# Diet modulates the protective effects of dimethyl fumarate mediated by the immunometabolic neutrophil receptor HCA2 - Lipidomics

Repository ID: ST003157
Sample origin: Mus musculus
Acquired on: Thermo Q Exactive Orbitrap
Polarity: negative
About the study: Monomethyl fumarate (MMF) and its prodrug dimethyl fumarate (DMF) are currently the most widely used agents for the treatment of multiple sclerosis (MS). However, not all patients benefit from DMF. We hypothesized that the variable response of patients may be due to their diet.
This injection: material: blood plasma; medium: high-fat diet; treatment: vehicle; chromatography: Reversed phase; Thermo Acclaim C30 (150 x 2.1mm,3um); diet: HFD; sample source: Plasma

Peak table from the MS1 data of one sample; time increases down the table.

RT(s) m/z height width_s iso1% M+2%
733 1132.490 1.1e5 10 - -
733 889.584 1.1e5 19 - -
733 1212.534 5.4e4 19 - -
733 1348.508 4.1e4 10 - -
735 768.558 6.3e5 16 46 -
735 884.599 1.7e5 10 58 -
735 756.593 1.6e5 23 45 -
735 768.520 1.6e5 16 43 -
735 952.588 1.3e5 14 56 -
735 836.545 1.0e5 10 - -
735 1020.577 9.2e4 10 65 -
735 520.912 9.0e4 14 - -
735 588.899 7.7e4 14 - -
735 1088.563 7.0e4 10 66 -
735 836.508 6.2e4 10 - -
735 1238.517 6.1e4 19 - -
735 656.888 5.2e4 10 - -
738 912.539 6.0e5 13 54 -
738 980.527 4.5e5 12 59 -
738 1048.515 3.0e5 12 59 -
738 1116.502 1.9e5 10 - -
738 1170.530 9.8e4 22 - -
741 786.568 5.9e5 18 49 -
741 738.511 3.6e5 15 44 -
741 956.678 2.7e5 15 62 -
741 902.558 1.4e5 15 - -
741 1180.553 1.3e5 22 - -
741 970.547 7.5e4 12 - -
741 1002.607 7.1e4 12 - -
744 814.600 4.8e5 19 46 -
744 976.590 4.5e5 22 57 18
744 980.585 3.6e5 22 57 -
744 726.546 3.1e5 19 - -
744 1044.577 2.9e5 22 53 20
744 1048.573 2.4e5 22 59 -
744 1112.564 1.9e5 22 56 -
744 1116.560 1.5e5 27 44 -
744 687.523 1.1e5 10 - -
744 704.513 1.1e5 13 - -
744 1184.548 8.8e4 22 - -
